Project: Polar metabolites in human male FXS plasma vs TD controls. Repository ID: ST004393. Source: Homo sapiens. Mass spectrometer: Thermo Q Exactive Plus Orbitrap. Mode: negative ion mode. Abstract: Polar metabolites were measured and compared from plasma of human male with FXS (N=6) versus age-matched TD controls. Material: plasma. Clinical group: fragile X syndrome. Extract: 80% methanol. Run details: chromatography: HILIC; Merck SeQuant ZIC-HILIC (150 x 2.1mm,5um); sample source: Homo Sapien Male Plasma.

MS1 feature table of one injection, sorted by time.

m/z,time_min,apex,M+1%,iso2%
215.001,3.87,1.3e5,-,-
79.029,3.87,1.2e5,-,-
129.031,3.87,1.1e5,-,-
218.068,3.87,8.9e4,-,-
94.037,3.87,8.2e4,-,-
148.039,3.90,6.5e4,-,-
378.032,3.92,9.6e4,-,-
197.083,3.92,9.3e4,-,-
132.039,3.92,8.4e4,-,-
89.036,3.92,8.1e4,-,-
92.032,3.92,7.8e4,-,-
160.070,3.92,7.1e4,-,-
181.994,3.92,6.5e4,-,-
123.901,3.92,6.5e4,-,-
136.990,3.94,1.8e5,-,-
164.034,3.94,8.7e4,-,-
190.061,3.94,8.4e4,-,-
179.034,3.97,1.5e5,-,-
257.078,3.97,9.5e4,-,-
167.045,3.99,2.8e5,-,-
107.049,3.99,7.1e4,-,-
164.065,4.02,7.1e4,-,-
123.066,4.02,6.7e4,-,-
168.049,4.04,8.4e4,-,-
195.067,4.04,6.7e4,-,-
312.172,4.09,2.0e5,11,-
153.018,4.09,9.7e4,-,-
144.019,4.09,9.6e4,-,-
134.972,4.09,8.9e4,-,-
154.983,4.09,7.5e4,-,-
148.070,4.09,6.9e4,-,-
105.018,4.09,6.8e4,-,-
144.056,4.14,6.1e5,-,-
149.046,4.14,5.8e5,-,-
125.034,4.14,5.4e5,-,-
173.082,4.14,4.9e5,-,-
138.066,4.14,4.7e5,-,-
190.073,4.14,3.5e5,-,-
135.055,4.14,3.1e5,-,-
152.045,4.14,3.0e5,-,-
135.066,4.14,2.9e5,-,-
164.082,4.14,2.6e5,-,-
139.050,4.14,2.5e5,-,-
162.078,4.14,2.5e5,-,-
166.061,4.14,2.2e5,-,-
115.014,4.14,2.1e5,-,-
98.035,4.14,2.0e5,-,-
176.046,4.14,1.8e5,-,-
104.024,4.14,1.8e5,-,-
115.050,4.14,1.7e5,-,-
97.003,4.14,1.6e5,-,-
201.089,4.14,1.6e5,-,-
137.046,4.14,1.5e5,-,-
94.040,4.14,1.5e5,-,-
205.073,4.14,1.5e5,-,-
79.029,4.14,1.3e5,-,-
84.019,4.14,1.3e5,-,-
123.030,4.14,1.2e5,-,-
119.043,4.14,1.1e5,-,-
137.071,4.14,1.1e5,-,-
187.073,4.14,1.1e5,-,-
197.083,4.14,1.1e5,-,-
76.987,4.14,1.0e5,-,-
168.040,4.14,9.9e4,-,-
178.073,4.14,9.8e4,-,-
95.060,4.14,9.7e4,-,-
135.038,4.14,9.1e4,-,-
124.014,4.14,9.1e4,-,-
73.016,4.14,8.8e4,-,-
146.046,4.14,8.7e4,-,-
227.997,4.14,8.7e4,-,-
192.077,4.14,8.4e4,-,-
174.041,4.14,7.9e4,-,-
94.992,4.14,7.7e4,-,-
220.083,4.14,7.5e4,-,-
216.052,4.14,6.9e4,-,-
181.051,4.14,6.7e4,-,-
110.035,4.16,6.8e5,-,-
164.046,4.16,3.3e5,-,-
138.030,4.16,3.0e5,-,-
119.060,4.16,2.9e5,-,-
201.078,4.16,2.8e5,-,-
191.057,4.16,2.6e5,-,-
199.073,4.16,1.7e5,-,-
158.054,4.16,1.3e5,-,-
170.046,4.16,1.1e5,-,-
92.032,4.16,1.1e5,-,-
187.081,4.16,1.1e5,-,-
162.041,4.16,9.8e4,-,-
222.078,4.16,9.6e4,-,-
152.034,4.16,9.4e4,-,-
139.014,4.16,9.3e4,-,-
153.066,4.16,8.9e4,-,-
278.116,4.16,8.3e4,-,-
189.089,4.16,8.1e4,-,-
280.096,4.16,7.6e4,-,-
151.070,4.16,7.4e4,-,-
149.071,4.16,7.4e4,-,-
149.082,4.16,7.3e4,-,-
215.104,4.16,6.7e4,-,-
217.084,4.16,6.6e4,-,-
88.011,4.18,1.5e5,-,-
211.061,4.18,6.6e4,-,-
220.101,4.21,2.4e5,-,-
212.057,4.21,1.2e5,-,-
218.068,4.21,1.1e5,-,-
221.104,4.21,8.8e4,-,-
86.023,4.23,6.3e5,-,-
94.003,4.23,4.0e5,-,-
111.055,4.23,3.8e5,-,-
150.030,4.23,3.6e5,-,-
133.059,4.23,3.2e5,-,-
146.054,4.23,2.7e5,-,-
191.093,4.23,2.6e5,-,-
94.971,4.23,2.2e5,-,-
155.045,4.23,1.9e5,-,-
176.057,4.23,1.8e5,-,-
84.027,4.23,1.5e5,-,-
176.082,4.23,1.5e5,-,-
100.998,4.23,1.5e5,-,-
180.077,4.23,1.3e5,-,-
147.055,4.23,1.2e5,-,-
108.032,4.23,1.2e5,-,-
172.051,4.23,1.2e5,-,-
117.045,4.23,1.1e5,-,-
115.029,4.23,1.1e5,-,-
141.029,4.23,1.0e5,-,-
125.071,4.23,1.0e5,-,-
189.041,4.23,1.0e5,-,-
121.059,4.23,1.0e5,-,-
126.030,4.23,1.0e5,-,-
149.054,4.23,9.9e4,-,-
135.038,4.23,9.8e4,-,-
96.044,4.23,9.7e4,-,-
160.070,4.23,9.7e4,-,-
207.088,4.23,9.6e4,-,-
131.043,4.23,9.5e4,-,-
239.068,4.23,8.5e4,-,-
73.016,4.23,8.4e4,-,-
214.109,4.23,8.3e4,-,-
197.057,4.23,7.8e4,-,-
164.057,4.23,7.8e4,-,-
139.061,4.23,7.7e4,-,-
208.062,4.23,7.6e4,-,-
219.088,4.23,7.5e4,-,-
138.055,4.23,7.3e4,-,-
139.003,4.23,7.0e4,-,-
112.003,4.23,6.8e4,-,-
311.902,4.24,6.9e4,-,-
92.974,4.26,5.9e5,-,-
174.022,4.26,1.1e5,-,-
189.033,4.28,3.7e5,-,-
100.984,4.28,9.5e4,-,-
288.909,4.28,8.3e4,-,-
105.018,4.28,8.1e4,-,-
818.556,4.28,6.6e4,-,-
132.011,4.30,6.8e5,-,-
305.978,4.30,2.7e5,-,-
131.035,4.33,7.1e5,-,-
160.006,4.33,1.1e5,-,-
195.033,4.33,9.5e4,-,-
167.001,4.33,6.5e4,-,-
499.150,4.33,6.4e4,-,-
155.001,4.35,3.8e5,-,-
107.037,4.35,1.4e5,-,-
303.072,4.35,7.2e4,-,-
156.066,4.35,6.6e4,-,-
485.134,4.35,6.4e4,-,-
180.041,4.40,2.5e5,-,-
84.942,4.40,9.0e4,-,-
94.982,4.40,8.7e4,-,-
212.067,4.40,7.7e4,-,-
144.029,4.40,7.0e4,-,-
411.090,4.41,7.6e4,16,-
218.103,4.42,4.3e5,-,-
110.957,4.42,2.0e5,-,-
315.128,4.42,1.4e5,-,-
187.073,4.42,8.7e4,-,-
190.061,4.42,8.1e4,-,-
176.093,4.42,7.9e4,-,-
197.083,4.42,7.4e4,-,-
178.072,4.42,7.1e4,-,-
174.055,4.45,2.5e5,-,-
122.071,4.45,1.3e5,-,-
137.046,4.45,1.2e5,-,-
144.019,4.45,1.1e5,-,-
115.029,4.45,1.0e5,-,-
147.055,4.45,1.0e5,-,-
154.061,4.45,9.9e4,-,-
119.043,4.45,9.4e4,-,-
218.068,4.45,9.3e4,-,-
217.072,4.45,9.2e4,-,-
219.088,4.45,9.1e4,-,-
126.030,4.45,8.9e4,-,-
79.029,4.45,8.9e4,-,-
123.030,4.45,8.6e4,-,-
106.036,4.45,8.5e4,-,-
94.040,4.45,8.3e4,-,-
139.014,4.45,8.1e4,-,-
121.059,4.45,7.9e4,-,-
